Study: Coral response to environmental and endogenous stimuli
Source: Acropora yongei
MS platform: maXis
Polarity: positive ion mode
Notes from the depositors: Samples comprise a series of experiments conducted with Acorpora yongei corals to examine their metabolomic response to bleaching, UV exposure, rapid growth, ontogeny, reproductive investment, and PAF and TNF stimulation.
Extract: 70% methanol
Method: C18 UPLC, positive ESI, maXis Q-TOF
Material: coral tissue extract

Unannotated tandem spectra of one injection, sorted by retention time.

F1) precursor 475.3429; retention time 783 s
m/z 135.001/0.71;158.960/1.00;200.953/0.38;201.076/0.17;205.971/0.46;306.149/0.30;320.984/0.26;337.050/0.42;338.048/0.29;355.093/0.26;357.148/0.34;362.194/0.32;388.328/0.44;409.287/0.32;433.362/0.31;458.243/0.32;467.991/0.14;469.525/0.20;473.145/0.57;473.349/0.29

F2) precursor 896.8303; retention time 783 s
m/z 158.964/0.26;226.950/1.00;270.977/0.16;276.928/0.23;294.931/0.15;336.932/0.20;352.895/0.19;362.921/0.45;378.272/0.16;378.911/0.17;393.297/0.16;420.871/0.59;420.909/0.23;430.911/0.46;447.903/0.16;472.887/0.18;488.860/0.36;489.861/0.17;529.944/0.17;556.846/0.27;557.861/0.31;558.885/0.16;598.855/0.17;608.910/0.18;635.853/0.17;692.845/0.16;702.860/0.18;880.835/0.15

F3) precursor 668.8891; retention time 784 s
m/z 158.961/0.20;200.949/0.26;219.063/0.11;226.949/1.00;266.964/0.11;270.970/0.10;277.067/0.11;294.931/0.15;310.910/0.10;336.923/0.17;362.922/0.49;378.892/0.10;393.226/0.13;394.886/0.15;404.915/0.10;430.906/0.34;446.872/0.10;462.868/0.14;470.280/0.10;498.887/0.14;498.912/0.22;514.504/0.10;531.875/0.11;566.875/0.13;571.141/0.10;574.838/0.10;634.870/0.14;635.873/0.10

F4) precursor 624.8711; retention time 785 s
m/z 135.003/0.16;158.961/0.26;159.946/0.13;181.074/0.15;200.948/0.62;216.920/0.56;218.922/0.15;226.949/1.00;227.954/0.20;243.101/0.14;265.953/0.14;276.927/0.13;277.924/0.20;285.799/0.16;298.913/0.20;300.881/0.21;328.886/0.22;336.921/0.17;342.865/0.15;352.893/0.17;366.905/0.42;408.880/0.14;412.841/0.14;434.879/0.26;437.256/0.14;467.319/0.19;552.443/0.13;608.346/0.14

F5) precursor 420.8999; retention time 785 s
m/z 90.974/0.13;148.927/0.13;158.963/0.26;160.967/0.13;216.919/0.43;217.046/0.23;217.920/0.11;218.921/0.12;219.138/0.11;226.949/1.00;240.919/0.15;247.168/0.08;284.915/0.15;295.151/0.16;303.119/0.14;345.132/0.10;350.204/0.17;353.155/0.16;353.198/0.09;354.260/0.09;363.216/0.18;405.266/0.17;416.818/0.12;418.803/0.04;419.226/0.12;419.270/0.15

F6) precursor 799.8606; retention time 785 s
m/z 158.966/0.15;161.000/0.14;226.948/1.00;242.940/0.16;294.934/0.26;321.165/0.19;336.914/0.18;362.927/0.57;362.970/0.14;379.910/0.17;380.912/0.17;381.297/0.16;391.913/0.19;430.899/0.25;446.888/0.15;458.972/0.14;472.884/0.14;498.900/0.16;524.811/0.16;530.842/0.17;530.961/0.18;566.930/0.16;583.925/0.16;634.880/0.18;702.860/0.18;760.810/0.17;784.750/0.14;791.818/0.15

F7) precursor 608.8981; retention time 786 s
m/z 158.963/0.05;174.958/0.04;200.953/1.00;201.958/0.07;226.953/0.17;243.951/0.06;255.128/0.04;268.952/0.04;270.978/0.05;278.190/0.04;284.942/0.04;310.931/0.03;310.946/0.05;316.874/0.03;328.897/0.03;329.164/0.04;336.928/0.19;377.204/0.04;378.913/0.05;379.903/0.04;404.919/0.04;437.182/0.04;446.903/0.05;447.915/0.07;571.323/0.04;577.371/0.06;606.660/0.04;606.768/0.05

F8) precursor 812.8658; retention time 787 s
m/z 150.129/0.20;151.128/0.16;158.963/0.20;226.951/0.81;227.957/0.48;310.917/0.21;311.934/0.20;340.148/0.17;362.929/0.54;404.914/0.19;472.908/1.00;473.902/0.23;511.904/0.17;540.892/0.66;540.956/0.20;546.841/0.22;566.889/0.18;567.894/0.20;573.561/0.17;608.879/0.58;650.871/0.24;651.865/0.17;656.633/0.19;660.106/0.17;676.862/0.17;744.855/0.22;745.872/0.17;746.397/0.18

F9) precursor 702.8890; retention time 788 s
m/z 158.963/0.10;226.952/1.00;227.955/0.04;228.957/0.03;294.941/0.09;362.926/0.28;363.929/0.04;430.912/0.17;498.907/0.05

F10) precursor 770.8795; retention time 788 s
m/z 158.965/0.18;159.965/0.03;226.952/1.00;227.957/0.04;242.928/0.03;294.940/0.15;296.938/0.03;310.933/0.03;336.925/0.06;359.893/0.03;362.926/0.62;363.011/0.04;363.930/0.08;364.934/0.05;365.887/0.03;368.297/0.04;378.902/0.05;396.880/0.04;414.278/0.03;430.913/0.64;431.922/0.04;432.971/0.04;498.902/0.11;566.886/0.09;572.838/0.04;682.440/0.04;702.880/0.04;710.825/0.03

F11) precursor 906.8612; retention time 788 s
m/z 135.004/0.07;226.952/1.00;228.946/0.06;258.249/0.09;258.901/0.08;267.118/0.06;294.943/0.10;296.937/0.07;362.926/0.59;363.929/0.15;368.893/0.07;416.874/0.07;430.910/1.00;431.927/0.16;466.287/0.06;498.899/0.54;499.934/0.06;518.901/0.07;548.815/0.07;566.892/0.23;608.872/0.06;634.883/0.16;701.665/0.08;702.865/0.11;744.869/0.08;770.860/0.11;778.603/0.10;887.701/0.06

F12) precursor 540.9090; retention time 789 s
m/z 158.964/0.09;158.993/0.06;159.970/0.06;174.953/0.04;197.076/0.05;200.952/1.00;200.995/0.09;201.952/0.07;202.947/0.05;226.953/0.16;233.117/0.05;235.097/0.05;237.139/0.06;242.943/0.12;252.875/0.06;254.898/0.04;268.943/0.04;291.207/0.05;308.904/0.04;310.917/0.06;320.868/0.05;330.884/0.05;404.921/0.05;473.197/0.04;475.312/0.06;506.218/0.05;537.844/0.05;539.321/0.06
